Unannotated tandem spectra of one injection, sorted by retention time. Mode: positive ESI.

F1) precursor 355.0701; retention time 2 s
61.0177 3
68.9776 3
73.0466 8
91.0569 100
102.0361 4
107.0977 2
114.0727 9
268.9774 28
285.0089 85
286.9876 16
303.0193 47
316.8419 3
317.8644 3
324.3203 5
331.7942 2
339.0324 2
355.0686 71

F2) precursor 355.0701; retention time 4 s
72.0583 3
72.9477 3
73.0469 10
75.9448 3
75.9543 3
91.0568 100
114.0733 11
148.1650 4
203.9731 3
216.9445 3
266.9993 4
268.9775 30
272.2175 3
285.0089 97
286.9880 20
303.0187 47
336.6690 3
355.0686 86

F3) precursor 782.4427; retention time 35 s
80.9474 24
82.9444 8
196.8646 24
198.8615 28
200.8588 6
254.8231 59
256.8200 100
258.8170 38
312.7815 13
314.7784 34
316.7752 20
370.7400 8
372.7368 30
374.7331 24
376.7283 5
430.6952 12
432.6914 14
434.6872 4

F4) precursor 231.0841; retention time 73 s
157.1016 1
159.1155 1
171.1167 1
175.0744 1
185.0591 1
185.0948 1
185.1326 1
189.0905 1
189.1246 1
203.0701 1
203.1062 1
203.1418 1
213.0680 1
213.0886 2
213.1261 1
231.0832 100

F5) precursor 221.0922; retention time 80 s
130.0646 4
132.0434 1
137.0587 1
157.0756 2
158.0596 11
161.0962 2
165.0542 16
175.0862 100
179.1060 12
186.0547 1
193.0980 2
193.1222 1
203.0822 6
203.1047 4
204.0651 4
221.0929 65

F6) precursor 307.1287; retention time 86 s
185.1349 2
245.1292 1
247.0723 1
247.1084 1
248.0566 1
261.0884 2
261.1238 3
262.0698 1
262.1072 1
263.1036 1
263.1393 1
271.1069 1
279.0982 1
279.1314 2
289.0827 5
289.1188 12
290.1023 1
307.1296 100

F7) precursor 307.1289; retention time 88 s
185.1367 1
243.0828 1
245.0931 1
245.1271 2
246.1127 1
261.0901 2
261.1262 2
261.1508 1
263.1030 1
263.1371 1
271.1081 1
279.0981 2
279.1359 1
289.0826 4
289.1186 14
290.0677 1
290.1039 1
307.1296 100

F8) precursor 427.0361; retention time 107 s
212.0544 3
213.0862 3
216.0860 2
239.1012 2
241.1174 4
244.0806 4
253.1168 3
257.0773 3
269.1124 72
271.1281 29
283.1283 3
285.1071 5
299.1227 11
300.1305 5
363.1163 2
391.1065 2
409.1224 3
427.0347 100

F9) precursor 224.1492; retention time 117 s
97.0516 11
160.1117 19
164.0698 13
178.0498 12
178.0857 35
178.1218 40
180.1014 15
188.1066 10
192.0648 13
196.0598 11
196.0955 24
206.0442 17
206.0803 100
206.1161 61
206.1537 15
207.0771 10

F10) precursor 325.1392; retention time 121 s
261.1241 1
262.1078 2
263.1378 3
265.1187 2
275.1013 2
279.0986 3
279.1345 7
280.1161 2
281.1513 2
289.0831 2
289.1186 3
290.0998 2
293.1130 3
307.0935 6
307.1291 29
307.1647 2
308.1103 4
325.1405 100

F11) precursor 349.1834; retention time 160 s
184.9584 1
257.1157 1
285.1133 2
287.1365 3
289.1154 2
303.0923 2
303.1307 6
304.1155 1
305.1453 2
313.1185 1
317.1113 2
321.1073 1
321.1426 1
331.0890 3
331.1265 13
331.1629 3
332.1100 2
349.1783 100

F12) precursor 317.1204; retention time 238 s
317.1204 100
317.1543 13

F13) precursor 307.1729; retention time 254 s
85.0836 1
105.0332 1
153.1099 2
185.1360 100
186.1394 8
198.0312 1
275.1463 1
307.1726 74

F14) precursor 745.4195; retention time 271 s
745.4168 100

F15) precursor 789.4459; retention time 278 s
789.4421 100
789.5663 3
789.6237 3

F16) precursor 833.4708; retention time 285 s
833.4680 100
833.6646 3

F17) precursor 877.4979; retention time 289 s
877.4954 100
877.6389 5
877.7077 4

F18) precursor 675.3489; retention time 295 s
89.0595 1
145.8595 1
176.1064 24
177.1107 2
184.0739 1
206.1168 3
216.1019 1
217.1071 1
234.1113 2
601.3456 22
602.3500 9
675.3463 100

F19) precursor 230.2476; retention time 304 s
212.2367 6
230.2472 100

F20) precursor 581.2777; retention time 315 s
241.2028 6
342.2621 2
581.2714 100

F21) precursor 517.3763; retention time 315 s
123.1165 12
133.0865 5
137.0967 6
140.1435 6
161.0967 5
167.0698 5
189.0906 5
241.2026 100
242.2075 6
311.1674 5
342.2625 39
351.1580 7
365.1768 5
435.1831 6
457.1884 6
471.2070 6
481.2192 5
499.1965 8

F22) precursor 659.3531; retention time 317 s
69.9757 1
125.1591 1
131.1180 2
133.0864 1
149.0278 1
176.1064 18
211.0929 1
234.1127 2
241.2026 8
342.2647 3
383.1631 1
388.2097 1
485.2141 1
585.3515 20
595.2670 1
659.3534 100

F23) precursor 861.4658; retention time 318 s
57.0281 4
75.0186 3
76.9371 3
79.0910 4
109.1171 4
112.9055 3
140.1432 19
149.9867 4
241.2058 4
289.1689 5
326.6511 4
428.6791 4
473.2570 4
481.3983 100
482.3997 15
740.7736 5
861.4729 64

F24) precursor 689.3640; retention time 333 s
75.0047 1
117.8464 1
175.8150 1
176.1064 47
177.1122 5
184.0726 1
206.1171 5
216.1014 1
234.1111 3
255.8808 1
293.1508 1
300.3166 1
390.7132 1
555.9982 1
601.3459 36
602.3475 10
606.5025 1
689.3623 100

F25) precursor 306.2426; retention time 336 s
95.0851 5
102.0544 5
107.0852 2
109.1007 6
121.1008 3
123.1163 4
135.1159 2
137.0592 7
149.1324 3
163.1477 8
170.1170 4
246.1110 2
246.2205 4
262.2521 3
264.2322 4
274.1439 3
288.1609 3
306.2467 100

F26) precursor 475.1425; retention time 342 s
413.1518 1
431.2020 1
443.1728 1
457.1774 1
475.1413 100

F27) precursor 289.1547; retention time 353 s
97.0644 16
108.0440 10
122.0597 30
124.0755 3
138.0910 57
140.1066 27
150.0546 100
152.0703 13
164.0703 40
202.1223 4
216.1016 5
230.1172 15
243.1418 4
244.1327 14
261.1621 4
271.1400 3
271.1745 4
272.1276 31

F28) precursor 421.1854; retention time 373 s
123.0799 4
241.1215 4
245.1167 4
283.1324 5
325.1433 5
329.1385 5
343.1534 7
357.1703 7
359.1836 6
361.1652 6
375.1793 7
377.1923 6
389.1170 6
389.1575 11
389.2018 9
403.1700 13
403.2121 6
421.1798 100

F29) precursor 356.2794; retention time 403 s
58.0648 11
81.0695 1
84.0804 1
123.1164 14
140.1429 13
217.1433 4
327.2308 1
356.2833 100

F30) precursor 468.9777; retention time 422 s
169.0128 5
174.0671 12
175.0748 5
186.0155 2
300.9708 1
324.0619 1
326.9503 1
342.0724 1
468.9765 100

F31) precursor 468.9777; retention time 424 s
169.0126 5
174.0670 11
175.0748 5
186.0154 2
300.9713 1
324.0609 1
326.9501 1
342.0726 1
468.9764 100

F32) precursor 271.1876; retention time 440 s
183.1169 1
187.1116 1
197.0953 1
197.1310 1
211.1113 2
211.1475 1
215.1055 1
225.1274 2
225.1626 1
229.1199 1
229.1569 1
240.2316 5
243.1349 1
243.1724 1
253.1207 1
253.1584 2
254.2477 1
271.1886 100

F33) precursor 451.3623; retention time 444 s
94.9039 69
136.9248 67
152.0217 73
176.0582 70
179.8871 72
191.1969 69
274.2675 100
349.7491 73
396.2166 73

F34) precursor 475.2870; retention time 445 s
474.3468 54
475.2868 100
475.3471 12

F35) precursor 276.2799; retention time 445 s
258.2693 1
274.2634 1
276.2791 100

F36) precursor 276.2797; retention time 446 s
258.2688 1
276.2793 100

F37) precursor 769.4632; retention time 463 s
92.1287 1
98.0059 1
170.1017 1
184.0681 1
193.0093 1
197.2462 1
235.2880 1
317.2013 1
324.9555 1
673.4153 3
674.4256 2
691.4296 11
692.4341 5
709.4390 45
710.4423 25
751.4481 6
752.4517 3
769.4603 100

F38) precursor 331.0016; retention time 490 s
98.9837 100
133.1014 9
151.0753 14
173.1331 9
174.9930 12
176.9885 15
203.1060 14
229.1227 10
239.1796 10
243.1380 9
257.1548 9
267.1737 23
271.1687 23
285.1854 42
295.1698 12
303.1962 11
313.1443 12
313.1806 41

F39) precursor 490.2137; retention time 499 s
147.0798 100
283.0507 17
359.1544 14
403.1440 22

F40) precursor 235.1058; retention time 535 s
111.0532 18
151.0386 46
152.0419 2
235.1056 100

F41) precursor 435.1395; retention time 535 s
121.1006 2
137.0954 2
145.1005 1
147.1162 1
173.1319 1
179.1057 2
243.0463 3
257.0614 3
369.0792 2
371.0974 2
389.1062 16
394.1106 11
407.1171 40
412.1225 100
417.0527 1
430.1334 50
431.1508 1
435.1391 13

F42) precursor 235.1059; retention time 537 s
111.0531 16
151.0384 44
161.1319 1
175.1478 1
235.1054 100

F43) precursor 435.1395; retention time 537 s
121.1007 2
131.0849 2
145.1007 2
229.0316 4
271.0770 3
342.3361 10
343.3387 2
351.0721 2
369.0818 3
371.0978 2
389.1071 22
394.1104 12
407.1179 53
412.1230 100
417.2768 5
430.1339 55
431.1537 2
435.1421 10

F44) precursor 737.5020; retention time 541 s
184.0719 1
737.4993 100

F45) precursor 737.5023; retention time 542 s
737.5005 100
737.6130 3
737.6629 3

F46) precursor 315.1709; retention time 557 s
114.9610 4
115.9673 2
116.9735 2
153.1021 4
154.1082 52
155.1118 4
170.0853 92
171.0889 7
181.0863 2
186.1646 4
283.1143 1
315.1705 100

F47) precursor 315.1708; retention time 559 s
114.9608 3
115.9671 1
116.9734 1
153.1019 3
154.1081 34
155.1119 1
170.0852 65
171.0889 1
181.0863 2
186.1644 3
216.1563 1
251.0573 1
283.1141 2
315.1701 100

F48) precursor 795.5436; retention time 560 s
184.0738 1
795.5413 100

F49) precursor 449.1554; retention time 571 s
95.0850 2
109.1005 2
229.0309 3
285.0938 3
365.0852 3
367.1030 2
381.0815 3
383.0968 13
385.1122 2
401.1050 2
403.1223 38
408.1263 8
421.1330 100
426.1383 71
431.0698 8
444.1490 42
445.1681 2
449.1566 10

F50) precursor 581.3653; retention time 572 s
93.0687 1
119.0847 1
121.1005 2
123.0794 1
133.1006 1
135.1159 1
145.1002 2
149.0952 1
151.0749 1
165.0903 2
171.1159 1
184.0727 41
185.0764 8
207.1370 1
221.1533 2
440.3438 3
489.3301 1
581.3644 100

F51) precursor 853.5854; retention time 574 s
184.0722 1
845.4408 1
853.5829 100

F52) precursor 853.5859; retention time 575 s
184.0725 1
853.5822 100

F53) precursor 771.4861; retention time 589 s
771.4836 100
771.6035 4
771.6581 3

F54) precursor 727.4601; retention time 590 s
727.4576 100
727.5695 3
727.6180 3

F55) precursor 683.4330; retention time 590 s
683.4315 100

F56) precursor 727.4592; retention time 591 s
727.4575 100
727.6182 3

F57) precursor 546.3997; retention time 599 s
184.4702 100

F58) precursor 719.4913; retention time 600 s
89.0579 2
133.0851 1
165.0893 1
173.0807 2
184.0730 4
261.2189 1
371.1617 100
372.1647 18
389.1736 4
390.1766 1
412.1870 2
719.4900 43

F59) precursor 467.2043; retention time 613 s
62.9813 1
198.9641 43
199.9673 1
224.9434 2
227.1997 3
228.2030 4
242.9538 33
243.9567 1
311.0889 54
312.0922 6
337.0682 2
355.0786 100
356.0816 12
357.0750 1
467.2033 97

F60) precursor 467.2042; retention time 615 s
62.9813 1
71.0851 1
85.1006 1
89.0592 6
90.0624 1
133.0853 5
134.0888 2
198.9641 44
199.9674 1
224.9433 2
242.9538 33
243.9569 1
311.0889 54
312.0923 6
337.0680 2
355.0785 100
356.0816 11
467.2033 95

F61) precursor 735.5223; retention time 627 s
735.5205 100
735.6317 4
735.6838 3

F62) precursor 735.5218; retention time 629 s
735.5196 100

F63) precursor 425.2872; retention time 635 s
425.2863 100

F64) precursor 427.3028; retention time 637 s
427.2007 63
427.3017 100

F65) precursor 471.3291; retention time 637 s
471.3267 100

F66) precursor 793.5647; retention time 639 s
793.5618 100
793.6868 4
793.7451 4

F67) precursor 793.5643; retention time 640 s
793.5620 100

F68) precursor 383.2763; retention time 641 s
382.1213 6
383.1287 100
383.2759 52

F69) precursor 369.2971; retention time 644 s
86.0959 1
132.1015 1
369.2961 100

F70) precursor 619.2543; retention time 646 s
483.2157 14
484.2191 12
501.2234 8
502.2308 10
511.2087 9
515.2428 17
527.2068 21
528.2086 13
543.2357 13
545.2137 9
546.2244 29
547.2296 16
559.2300 16
560.2363 12
575.2618 8
587.2248 44
588.2296 27
619.2469 100

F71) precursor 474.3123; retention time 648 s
174.1034 100

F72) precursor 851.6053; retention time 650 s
851.6029 100

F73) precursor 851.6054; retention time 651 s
851.6033 100

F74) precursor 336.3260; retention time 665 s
335.0499 5
336.0624 100
336.1460 16

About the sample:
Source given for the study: environmental samples
MS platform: LTQ Orbitrap Elite
Preparation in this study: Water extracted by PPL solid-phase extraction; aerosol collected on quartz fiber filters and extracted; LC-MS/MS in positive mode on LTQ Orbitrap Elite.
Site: Imperial Beach
Method: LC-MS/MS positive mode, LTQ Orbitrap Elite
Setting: pier ocean water
Extract: PPL solid-phase extraction
Material: seawater or river water
Latitude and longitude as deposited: 32.58 N, 117.14 W
Project: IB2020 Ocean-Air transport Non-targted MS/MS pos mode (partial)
